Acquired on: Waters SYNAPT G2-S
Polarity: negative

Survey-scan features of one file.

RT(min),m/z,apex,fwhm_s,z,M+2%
2.82,349.139,4.6e2,8,-,-
2.82,330.102,3.5e2,14,-,-
2.83,535.183,5.7e3,4,1,-
2.83,195.066,3.5e3,4,-,-
2.83,405.178,2.2e3,7,1,-
2.83,392.139,1.6e3,6,1,-
2.83,551.049,1.4e3,8,-,-
2.83,439.162,6.1e2,17,-,-
2.83,258.135,5.4e2,8,-,-
2.83,260.151,4.1e2,14,-,-
2.83,297.171,3.6e2,8,-,-
2.83,203.083,3.4e2,8,-,-
2.85,255.066,5.0e3,4,-,-
2.85,488.156,3.9e3,4,-,-
2.85,348.147,3.3e3,5,-,-
2.85,243.124,2.8e3,5,1,-
2.85,469.055,2.5e3,4,-,-
2.85,369.098,2.5e3,4,-,-
2.85,291.135,1.7e3,4,-,-
2.85,254.104,1.5e3,4,-,-
2.85,637.204,1.1e3,5,-,-
2.85,307.176,8.5e2,6,-,-
2.85,288.090,8.1e2,10,-,-
2.85,293.118,5.2e2,5,-,-
2.85,124.007,3.4e2,8,-,-
2.87,253.051,3.2e3,4,-,-
2.87,332.118,2.4e3,11,1,-
2.87,202.109,2.0e3,3,-,-
2.87,295.130,1.6e3,4,-,-
2.87,521.169,1.0e3,6,-,-
2.87,153.092,1.0e3,10,-,-
2.87,301.166,9.1e2,11,-,-
2.87,213.077,8.8e2,4,-,-
2.87,304.123,7.5e2,14,-,-
2.87,255.124,6.5e2,9,-,-
2.87,433.210,4.9e2,11,-,-
2.87,178.984,4.6e2,6,-,-
2.87,411.134,3.6e2,6,-,-
2.87,509.047,3.1e2,5,-,-
2.87,349.004,2.9e2,6,-,-
2.88,358.199,4.9e3,4,-,-
2.88,418.208,2.6e3,8,-,-
2.88,897.887,2.5e3,4,2,-
2.88,263.150,2.3e3,5,-,-
2.88,187.134,1.9e3,4,-,-
2.88,251.104,1.8e3,4,-,-
2.88,257.102,1.5e3,4,-,-
2.88,121.065,1.2e3,5,-,-
2.88,340.188,1.1e3,6,-,-
2.88,525.155,9.9e2,8,-,-
2.88,291.109,9.7e2,5,-,-
2.88,227.130,9.4e2,3,-,-
2.88,343.139,7.9e2,5,-,-
2.88,367.144,7.7e2,11,-,-
2.88,326.161,6.5e2,11,-,-
2.88,299.104,6.4e2,4,-,-
2.88,323.160,5.5e2,4,-,-
2.88,296.009,5.4e2,9,-,-
2.88,127.112,4.5e2,5,-,-
2.88,291.001,3.1e2,12,-,-
2.90,205.108,2.4e3,4,-,-
2.90,417.176,1.8e3,9,-,-
2.90,419.193,1.6e3,4,-,-
2.90,446.203,1.3e3,5,-,-
2.90,252.087,8.0e2,7,-,-
2.90,443.193,5.8e2,24,-,-
2.90,387.167,5.7e2,10,-,-
2.90,459.183,5.3e2,11,-,-
2.90,262.111,4.1e2,11,-,-
2.90,368.148,3.9e2,12,-,-
2.90,219.069,3.6e2,21,-,-
2.90,447.227,3.6e2,16,-,-
2.92,547.147,3.9e3,5,-,-
2.92,138.092,3.9e3,4,-,-
2.92,335.171,2.9e3,6,-,-
2.92,277.129,2.7e3,3,-,-
2.92,385.114,2.7e3,4,-,-
2.92,284.023,2.6e3,5,-,-
2.92,229.108,2.4e3,5,-,-
2.92,223.061,1.8e3,5,-,-
2.92,273.171,1.5e3,8,-,-
2.92,292.123,1.2e3,5,-,-
2.92,266.066,1.1e3,6,-,-
2.92,333.191,6.7e2,11,-,-
2.92,449.201,6.6e2,5,-,-
2.92,565.193,6.0e2,5,-,-
2.92,326.170,4.5e2,7,-,-
2.92,370.127,3.9e2,8,-,-
2.92,279.125,3.8e2,9,-,-
2.94,242.997,3.9e3,12,1,16
2.94,463.089,1.6e3,7,-,-
2.94,371.135,9.6e2,7,-,-
2.94,428.138,9.2e2,5,-,-
2.94,377.181,6.6e2,9,-,-
2.94,447.214,4.0e2,6,-,-
2.96,193.051,3.8e3,6,-,-
2.96,477.104,3.1e3,5,-,-
2.96,543.046,2.8e3,5,-,-
2.96,372.143,2.0e3,4,-,-
2.96,565.027,1.5e3,5,-,-
2.96,236.095,1.2e3,8,-,-
2.96,513.068,9.6e2,5,-,-
2.96,183.102,9.2e2,4,-,-
2.96,134.037,9.1e2,4,-,-
2.96,585.211,5.5e2,5,-,-
2.96,461.110,4.9e2,7,-,-
2.96,331.139,4.1e2,10,-,-
2.96,509.041,3.2e2,41,-,-
2.98,467.060,4.7e3,5,-,-
2.98,307.140,3.5e3,5,-,-
2.98,119.050,2.9e3,5,-,-
2.98,375.130,1.6e3,8,-,-
2.98,440.157,1.1e3,5,-,-
2.98,344.118,5.0e2,9,-,-
2.98,397.112,4.4e2,10,-,-
2.98,285.007,4.2e2,10,-,-
2.98,363.075,4.0e2,6,-,-
2.98,101.024,4.0e2,21,-,-
2.98,369.157,2.9e2,10,-,-
2.98,635.129,2.9e2,6,-,-
3.00,416.193,5.4e3,4,-,-
3.00,256.119,3.8e3,4,-,-
3.00,359.134,2.5e3,4,-,-
3.00,424.163,1.2e3,3,-,-
3.00,268.119,6.2e2,8,-,-
3.00,315.181,5.6e2,12,-,-
3.00,257.141,4.9e2,9,-,-
3.00,365.145,4.3e2,8,-,-
3.00,415.199,4.2e2,12,-,-
3.00,547.115,4.2e2,5,-,-
3.00,481.103,3.4e2,5,-,-
3.02,416.157,4.1e3,8,1,9
3.02,155.108,4.0e3,4,-,-
3.02,206.082,3.2e3,4,-,-
3.02,427.197,2.7e3,5,1,-
3.02,491.156,1.6e3,6,1,-
3.02,665.210,1.5e3,4,-,-
3.02,595.130,1.3e3,6,-,-
3.02,196.062,1.0e3,4,-,-
3.02,225.113,9.5e2,5,-,-
3.02,397.115,6.0e2,7,-,-
3.02,346.123,4.5e2,10,-,-
3.02,405.175,4.5e2,12,-,-
3.02,447.024,4.3e2,17,-,-
3.02,793.259,4.1e2,6,-,-
3.02,285.040,3.9e2,7,-,-
3.02,339.110,3.0e2,9,-,-
3.03,318.138,2.1e3,5,-,-
3.03,339.016,1.3e3,4,-,-
3.03,203.082,1.2e3,4,-,-
3.03,413.145,1.1e3,6,-,-
3.03,227.038,1.1e3,9,-,-
3.03,306.995,1.0e3,21,-,-
3.03,255.064,1.0e3,5,-,-
3.03,299.150,4.8e2,10,-,-
3.03,213.113,4.7e2,6,-,-
3.03,338.111,4.6e2,6,-,-
3.03,301.084,4.1e2,12,-,-
3.05,164.035,5.5e3,4,-,-
3.05,120.045,3.6e3,4,-,-
3.05,303.109,2.1e3,4,-,-
3.05,296.113,1.8e3,3,-,-
3.05,187.098,1.0e3,5,-,-
3.05,215.128,8.2e2,7,-,-
3.05,362.164,8.1e2,10,-,-
3.05,342.098,6.1e2,8,-,-
3.05,300.018,4.3e2,6,-,-
3.05,274.011,3.4e2,14,-,-
3.07,567.044,2.2e3,9,-,-
3.07,371.133,2.1e3,5,-,-
3.07,129.092,1.6e3,3,-,-
3.07,819.234,1.5e3,4,1,-
3.07,273.171,1.1e3,5,-,-
3.07,687.190,5.7e2,8,-,-
3.07,220.001,3.6e2,28,-,-
3.08,545.062,5.4e3,6,1,-
3.08,397.151,2.7e3,4,-,-
3.08,667.225,2.2e3,4,-,-
3.08,547.019,1.3e3,6,-,-
3.08,287.150,1.2e3,11,-,-
3.08,294.098,1.0e3,4,-,-
3.08,799.258,9.6e2,4,-,-
3.08,103.003,9.4e2,7,-,-
3.08,137.024,9.0e2,5,-,-
3.08,263.005,6.9e2,7,-,-
3.08,485.051,6.4e2,9,-,-
3.08,177.056,3.1e2,7,-,-
3.10,469.076,3.2e3,8,1,-
3.10,503.083,2.7e3,5,-,-
3.10,199.097,2.5e3,5,-,-
3.10,309.102,1.9e3,8,-,-
3.10,810.256,1.6e3,5,-,-
3.10,272.023,1.5e3,5,-,-
3.10,258.135,9.0e2,9,-,-
3.10,270.008,6.7e2,22,-,-
3.10,524.218,5.6e2,8,-,-
3.10,331.142,5.0e2,9,-,-
3.10,313.071,4.8e2,6,-,-
3.10,359.075,4.0e2,7,-,-
3.10,461.104,3.4e2,8,-,-
